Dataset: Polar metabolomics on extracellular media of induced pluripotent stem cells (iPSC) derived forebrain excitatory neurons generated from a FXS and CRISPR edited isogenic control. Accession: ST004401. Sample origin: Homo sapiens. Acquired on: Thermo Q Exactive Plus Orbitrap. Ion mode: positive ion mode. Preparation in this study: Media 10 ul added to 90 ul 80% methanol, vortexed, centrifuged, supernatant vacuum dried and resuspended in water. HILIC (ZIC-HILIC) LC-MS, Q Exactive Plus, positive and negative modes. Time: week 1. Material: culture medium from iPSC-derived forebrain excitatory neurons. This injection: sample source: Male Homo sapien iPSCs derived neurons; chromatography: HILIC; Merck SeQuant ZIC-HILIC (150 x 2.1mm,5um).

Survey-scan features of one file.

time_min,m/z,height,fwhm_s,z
13.82,200.201,2.7e4,32,-
13.84,143.118,3.5e4,65,-
13.84,219.989,3.2e4,61,-
13.84,170.925,3.1e4,73,-
13.84,94.046,3.1e4,13,-
13.84,194.940,2.9e4,164,-
13.84,88.079,2.7e4,12,-
13.84,165.071,2.5e4,38,-
13.84,198.906,2.5e4,19,-
13.84,138.103,2.2e4,9,-
13.87,130.032,2.7e4,22,-
13.87,126.128,2.1e4,13,-
13.87,195.138,2.1e4,19,-
13.89,213.123,2.7e4,42,-
13.89,365.105,2.0e4,10,-
13.94,104.107,2.2e5,74,-
13.94,124.004,2.6e4,17,-
13.94,146.154,2.5e4,13,-
13.94,292.908,2.2e4,16,-
13.96,187.108,2.6e4,28,-
13.96,183.169,2.4e4,19,-
13.96,300.645,2.4e4,64,-
13.96,206.190,1.9e4,15,-
13.99,212.105,4.6e4,15,-
13.99,182.085,3.6e4,46,-
13.99,170.081,2.6e4,26,-
13.99,203.107,2.5e4,29,-
13.99,316.188,2.5e4,12,-
13.99,185.128,2.4e4,42,-
14.01,104.071,3.5e5,96,-
14.01,116.127,2.3e4,13,-
14.01,238.143,2.3e4,23,-
14.01,170.093,1.9e4,17,-
14.04,290.034,2.7e4,20,-
14.04,137.107,2.6e4,45,-
14.04,87.045,2.4e4,10,-
14.04,175.131,2.2e4,20,-
14.04,149.013,2.0e4,10,-
14.04,108.081,2.0e4,9,-
14.04,156.074,1.7e4,6,-
14.06,274.057,3.1e4,60,-
14.06,197.128,3.1e4,36,-
14.06,202.107,3.0e4,30,-
14.06,373.322,2.8e4,10,-
14.06,165.102,2.6e4,35,-
14.06,88.079,2.6e4,6,-
14.06,405.199,2.6e4,28,-
14.06,220.169,1.9e4,9,-
14.06,228.196,1.7e4,16,-
14.08,215.094,3.4e4,23,-
14.08,167.090,2.7e4,13,-
14.08,118.069,2.5e4,54,-
14.08,83.050,2.3e4,28,-
14.08,105.074,2.1e4,9,-
14.11,169.097,3.8e4,87,-
14.11,104.037,2.2e4,16,-
14.11,111.075,2.0e4,19,-
14.11,121.065,2.0e4,22,-
14.13,74.095,1.0e5,12,-
14.13,74.090,4.7e4,36,-
14.13,219.983,2.4e4,7,-
14.13,220.925,2.2e4,32,-
14.13,304.937,2.0e4,10,-
14.16,239.932,2.8e4,73,-
14.16,140.071,2.6e4,15,-
14.16,326.280,2.0e4,10,-
14.16,188.107,2.0e4,28,-
14.16,235.180,1.9e4,16,-
14.16,196.133,1.9e4,23,-
14.18,175.144,3.1e4,7,-
14.18,146.092,2.7e4,17,-
14.18,117.960,2.1e4,7,-
14.21,88.079,2.8e4,12,-
14.21,123.081,2.6e4,22,-
14.21,242.914,2.4e4,54,-
14.21,198.906,2.1e4,7,-
14.21,212.164,2.0e4,12,-
14.21,115.054,2.0e4,17,-
14.23,146.154,2.7e4,57,-
14.23,186.912,2.4e4,54,-
14.23,178.963,2.1e4,17,-
14.25,212.105,4.6e4,13,-
14.25,251.070,2.5e4,38,-
14.28,127.098,2.8e5,60,-
14.28,222.920,3.4e4,81,-
14.28,209.128,3.2e4,158,-
14.28,180.138,2.8e4,42,-
14.28,140.069,2.5e4,58,-
14.28,110.097,2.3e4,12,-
14.28,233.915,2.2e4,13,-
14.28,163.098,2.0e4,10,-
14.28,143.011,2.0e4,7,-
14.28,89.073,1.9e4,12,-
14.30,374.903,2.2e4,22,-
14.30,116.962,2.1e4,23,-
14.30,106.052,2.0e4,35,-
14.30,206.154,1.8e4,10,-
14.33,168.946,3.0e4,91,-
14.33,85.051,2.5e4,32,-
14.33,197.128,2.4e4,25,-
14.35,103.055,2.4e4,32,-
14.35,153.091,2.2e4,22,-
14.35,129.070,2.1e4,20,-
14.35,182.118,1.9e4,15,-
14.37,88.079,2.6e4,12,-
14.37,135.076,2.6e4,64,-
14.37,162.907,2.0e4,13,-
14.37,179.118,1.9e4,15,-
14.37,221.023,1.5e4,13,-
14.40,212.106,4.6e4,20,-
14.40,107.049,3.2e4,61,-
14.40,130.933,2.6e4,87,-
14.42,134.071,3.0e4,76,-
14.42,227.102,2.9e4,12,-
14.42,290.034,2.2e4,17,-
14.42,118.099,2.1e4,38,-
14.42,229.235,1.9e4,7,-
14.45,119.040,2.4e4,13,-
14.45,119.049,2.0e4,20,-
14.45,126.103,1.9e4,28,-
14.47,200.201,2.9e4,121,-
14.50,212.033,3.9e4,122,-
14.50,71.069,3.3e4,145,-
14.50,263.146,2.1e4,12,-
14.52,316.188,1.9e4,19,-
14.54,118.074,2.7e4,17,-
14.54,195.113,2.2e4,10,-
14.54,194.154,1.9e4,12,-
14.57,187.108,2.4e4,25,-
14.57,170.081,2.3e4,13,-
14.57,227.102,2.3e4,9,-
14.57,275.175,2.2e4,28,-
14.57,117.960,2.1e4,17,-
14.59,140.068,3.1e4,15,-
14.59,74.104,3.1e4,15,-
14.59,186.149,2.0e4,20,-
14.62,238.180,4.2e4,119,-
14.62,156.150,2.9e4,84,-
14.62,187.144,1.9e4,19,-
14.64,121.084,3.2e4,116,-
14.64,182.085,2.9e4,25,-
14.64,143.118,2.7e4,20,-
14.64,165.102,2.6e4,16,-
14.64,326.280,2.3e4,30,-
14.64,311.269,2.1e4,17,-
14.64,304.937,2.0e4,29,-
14.66,74.117,3.2e4,93,-
14.66,212.164,2.2e4,16,-
14.66,106.053,1.9e4,10,-
14.69,275.091,3.6e4,93,-
14.69,113.060,2.6e4,74,-
14.69,129.070,2.2e4,41,-
14.69,119.040,2.2e4,22,-
14.69,140.972,1.9e4,16,-
14.71,70.066,3.4e5,62,-
14.71,185.165,1.2e5,36,-
14.71,118.082,7.6e4,105,-
14.71,211.200,3.9e4,33,-
14.71,183.168,3.6e4,32,-
14.71,232.169,3.1e4,49,-
14.71,285.200,2.9e4,78,-
14.71,213.215,2.8e4,19,-
14.71,160.133,2.8e4,25,-
14.71,212.986,2.7e4,80,-
14.71,158.137,2.5e4,13,-
14.71,186.912,2.5e4,7,-
14.71,238.144,2.4e4,16,-
14.71,190.134,2.4e4,16,-
14.71,183.113,2.0e4,13,-
14.71,314.269,2.0e4,10,-
14.74,115.123,4.0e5,60,1
14.74,283.165,2.9e4,121,-
14.74,240.170,2.5e4,12,-
14.74,196.133,2.2e4,58,-
14.74,126.128,2.1e4,16,-
14.74,285.181,1.9e4,22,-
14.74,206.190,1.8e4,12,-
14.76,87.045,2.8e4,36,-
14.76,174.112,2.8e4,25,-
14.76,134.081,2.7e4,23,-
14.76,149.026,1.7e4,17,-
14.79,124.041,1.6e5,19,-
14.79,149.082,2.3e4,9,-
14.79,96.056,2.1e4,15,-
14.79,282.933,2.1e4,10,-
14.79,170.154,1.8e4,22,-
14.81,242.879,1.9e4,13,-
14.83,120.091,3.9e4,26,-
14.83,184.133,2.8e4,23,-
14.83,77.071,2.4e4,15,-
14.83,227.103,2.3e4,9,-
14.83,216.123,1.9e4,13,-
14.83,136.065,1.6e4,23,-
14.86,117.960,2.4e4,17,-
14.86,113.091,2.4e4,9,-
14.86,188.107,2.1e4,26,-
14.86,126.103,2.0e4,20,-
14.91,201.123,1.9e4,10,-
14.93,251.070,2.0e4,23,-
14.96,199.041,2.6e4,10,-
